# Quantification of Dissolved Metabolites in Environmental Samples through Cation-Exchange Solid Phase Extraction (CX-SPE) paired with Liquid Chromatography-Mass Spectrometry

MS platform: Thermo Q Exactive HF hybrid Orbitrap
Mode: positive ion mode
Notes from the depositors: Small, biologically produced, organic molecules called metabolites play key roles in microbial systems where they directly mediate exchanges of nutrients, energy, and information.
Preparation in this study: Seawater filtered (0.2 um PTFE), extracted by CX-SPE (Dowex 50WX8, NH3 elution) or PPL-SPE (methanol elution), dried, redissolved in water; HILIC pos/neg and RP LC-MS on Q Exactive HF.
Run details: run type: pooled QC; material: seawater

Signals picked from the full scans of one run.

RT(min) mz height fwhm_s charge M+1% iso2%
10.57 385.099 3.7e4 13 - - -
10.57 353.043 2.7e4 8 - - -
10.57 203.103 1.7e4 13 - - -
10.57 134.072 1.7e4 28 - - -
10.58 129.041 2.6e4 12 - - -
10.60 133.064 2.3e4 16 - - -
10.62 274.090 4.0e4 15 - - -
10.62 448.692 1.8e4 7 - - -
10.63 340.042 2.1e4 22 - - -
10.63 223.038 1.6e4 6 - - -
10.65 401.124 2.9e4 18 - - -
10.66 105.045 7.8e4 9 - - -
10.66 448.194 4.2e4 21 - - -
10.66 432.239 1.8e4 10 - - -
10.68 155.129 1.3e5 6 - - -
10.68 226.123 1.3e5 8 - - -
10.68 123.067 1.3e5 7 - - -
10.68 170.093 1.2e5 6 - - -
10.68 139.123 1.2e5 8 - - -
10.68 167.093 1.2e5 6 - - -
10.68 152.119 1.2e5 6 - - -
10.68 141.102 1.2e5 5 - - -
10.68 170.129 1.1e5 6 - - -
10.68 124.100 1.1e5 8 - - -
10.68 100.051 1.1e5 6 - - -
10.68 172.108 1.1e5 7 - - -
10.68 143.118 1.1e5 7 - - -
10.68 179.093 1.1e5 6 - - -
10.68 114.067 1.1e5 7 - - -
10.68 158.093 1.0e5 5 - - -
10.68 141.077 1.0e5 9 - - -
10.68 152.082 9.9e4 7 - - -
10.68 146.093 9.7e4 6 - - -
10.68 178.109 9.7e4 10 - - -
10.68 149.082 9.6e4 7 - - -
10.68 194.104 9.5e4 9 - - -
10.68 204.124 9.3e4 6 - - -
10.68 88.088 9.2e4 8 - - -
10.68 208.120 9.1e4 4 - - -
10.68 138.066 9.1e4 7 - - -
10.68 182.129 9.0e4 9 - - -
10.68 89.035 9.0e4 7 - - -
10.68 195.124 8.9e4 6 - - -
10.68 157.097 8.5e4 7 - - -
10.68 177.114 8.3e4 7 - - -
10.68 197.140 8.1e4 4 - - -
10.68 76.076 7.9e4 8 - - -
10.68 232.155 7.9e4 5 - - -
10.68 139.087 7.7e4 7 - - -
10.68 184.108 7.7e4 5 - - -
10.68 190.109 7.6e4 8 - - -
10.68 144.077 7.5e4 7 - - -
10.68 206.104 7.3e4 7 - - -
10.68 141.066 7.1e4 7 - - -
10.68 164.093 7.1e4 9 - - -
10.68 148.087 7.0e4 7 - - -
10.68 141.114 6.9e4 8 - - -
10.68 207.124 6.9e4 9 - - -
10.68 153.077 6.9e4 7 - - -
10.68 123.056 6.5e4 8 - - -
10.68 197.104 6.4e4 10 - - -
10.68 175.098 6.4e4 8 - - -
10.68 96.056 6.2e4 7 - - -
10.68 169.097 6.1e4 8 - - -
10.68 195.088 5.8e4 9 - - -
10.68 160.108 5.3e4 7 - - -
10.68 107.967 5.1e4 6 - - -
10.68 202.109 5.0e4 7 - - -
10.68 153.102 5.0e4 8 - - -
10.68 106.053 4.8e4 8 - - -
10.68 234.135 4.7e4 6 - - -
10.68 189.114 4.6e4 8 - - -
10.68 232.120 4.6e4 10 - - -
10.68 178.098 4.5e4 8 - - -
10.68 91.051 4.5e4 146 - - -
10.68 185.140 4.4e4 7 - - -
10.68 108.056 4.3e4 12 - - -
10.68 161.083 4.2e4 11 - - -
10.68 138.055 4.1e4 7 - - -
10.68 137.108 4.0e4 8 - - -
10.68 162.103 4.0e4 9 - - -
10.68 134.072 3.9e4 8 - - -
10.68 142.061 3.6e4 7 - - -
10.68 86.072 3.5e4 16 - - -
10.68 218.104 3.2e4 11 - - -
10.68 189.087 3.0e4 13 - - -
10.68 185.129 3.0e4 18 - - -
10.68 273.147 3.0e4 10 - - -
10.68 239.150 3.0e4 25 - - -
10.68 137.071 3.0e4 18 - - -
10.68 176.140 2.9e4 17 - - -
10.68 135.067 2.9e4 13 - - -
10.68 157.134 2.8e4 18 - - -
10.68 147.077 2.7e4 7 - - -
10.68 173.129 2.7e4 14 - - -
10.68 173.092 2.7e4 11 - - -
10.68 420.121 2.4e4 7 - - -
10.68 246.134 2.3e4 32 - - -
10.70 319.055 4.2e4 9 - - -
10.70 121.076 3.3e4 13 - - -
10.70 200.103 3.3e4 8 - - -
10.70 216.125 3.3e4 6 - - -
10.70 175.108 2.3e4 23 - - -
10.71 100.040 2.6e4 34 - - -
10.71 131.163 1.6e4 9 - - -
10.73 103.051 3.8e4 7 - - -
10.73 131.118 2.7e4 24 - - -
10.73 204.088 2.1e4 10 - - -
10.73 84.081 2.0e4 24 - - -
10.73 251.992 1.7e4 49 - - -
10.74 210.059 2.5e4 54 - - -
10.74 722.510 1.9e4 165 - - -
10.76 256.059 8.2e4 171 - - -
10.78 189.020 2.9e4 372 - - -
10.81 111.069 1.2e5 26 - - -
10.81 106.053 3.9e4 7 - - -
10.81 220.064 3.5e4 13 - - -
10.81 195.123 2.4e4 12 - - -
10.81 316.015 2.0e4 27 - - -
10.81 370.963 2.0e4 35 - - -
10.82 230.248 1.7e4 109 - - -
10.84 105.045 7.9e4 11 - - -
10.84 141.074 5.9e4 5 - - -
10.84 178.058 3.6e4 45 - - -
10.84 475.705 3.0e4 127 - - -
10.84 164.093 2.1e4 7 - - -
10.84 216.124 1.8e4 7 - - -
10.84 130.061 1.7e4 10 - - -
10.84 515.988 1.6e4 33 - - -
10.86 114.103 1.3e5 5 - - -
10.86 156.113 4.6e4 5 - - -
10.86 127.098 3.5e4 4 - - -
10.86 666.134 3.2e4 19 - - -
10.86 141.077 2.8e4 7 - - -
10.86 182.129 2.4e4 56 - - -
10.86 111.075 2.3e4 37 - - -
10.86 155.118 2.3e4 6 - - -
10.86 167.129 2.2e4 7 - - -
10.86 98.080 2.1e4 6 - - -
10.86 183.124 2.0e4 7 - - -
10.86 131.126 1.7e4 12 - - -
10.89 421.201 1.7e4 12 - - -
10.90 432.238 1.7e4 230 - - -
10.92 447.692 7.9e4 77 1 20 -
10.92 106.053 4.6e4 11 - - -
10.92 124.040 4.4e4 20 - - -
10.92 464.993 2.2e4 37 - - -
10.92 103.956 2.1e4 276 - - -
10.94 114.055 2.2e4 76 - - -
10.94 241.155 2.1e4 198 - - -
10.97 312.117 4.4e4 17 - - -
10.97 334.099 1.7e4 7 - - -
11.00 101.116 1.6e4 24 - - -
11.02 114.103 5.7e4 5 - - -
11.02 112.062 4.5e4 15 - - -
11.02 241.030 2.6e4 17 - - -
11.02 233.125 2.3e4 14 - - -
11.02 133.064 2.0e4 57 - - -
11.02 120.081 1.9e4 19 - - -
11.02 219.048 1.8e4 20 - - -
11.02 160.108 1.8e4 5 - - -
11.02 84.081 1.8e4 31 - - -
11.02 207.124 1.7e4 10 - - -
11.02 315.301 1.6e4 7 - - -
11.03 174.088 4.4e4 60 - - -
11.03 137.038 2.7e4 12 - - -
11.03 144.113 2.7e4 6 - - -
11.03 140.057 2.5e4 145 - - -
11.03 120.056 2.5e4 13 - - -
11.03 155.093 2.5e4 7 - - -
11.03 98.097 2.1e4 96 - - -
11.03 275.278 1.7e4 91 - - -
11.05 181.070 2.7e4 11 - - -
11.05 68.050 2.4e4 59 - - -
11.05 175.072 1.8e4 15 - - -
11.05 257.165 1.8e4 74 - - -
11.05 70.041 1.8e4 6 - - -
11.08 117.055 5.2e4 12 - - -
11.12 107.967 1.7e4 10 - - -
11.13 243.150 2.2e4 99 - - -
11.13 276.895 2.0e4 14 - - -
11.18 492.325 1.8e4 102 - - -
11.18 171.077 1.8e4 14 - - -
11.20 198.060 2.7e4 11 - - -
11.23 345.079 7.3e4 17 - - -
11.23 114.067 4.6e4 15 - - -
11.23 191.041 2.4e4 19 - - -
11.23 141.074 1.9e4 9 - - -
11.23 144.113 1.8e4 21 - - -
11.25 177.025 2.5e4 13 - - -
11.26 84.045 1.0e5 18 - - -
11.26 133.061 1.0e5 23 - - -
11.26 169.059 7.0e4 17 - - -
11.26 280.092 6.6e4 12 - - -
11.26 133.074 4.3e4 10 - - -
11.26 242.223 1.8e4 24 - - -
11.28 263.070 3.4e4 16 - - -
11.28 112.040 1.9e4 97 - - -
11.28 266.173 1.6e4 87 - - -
11.30 155.043 5.4e4 15 - - -
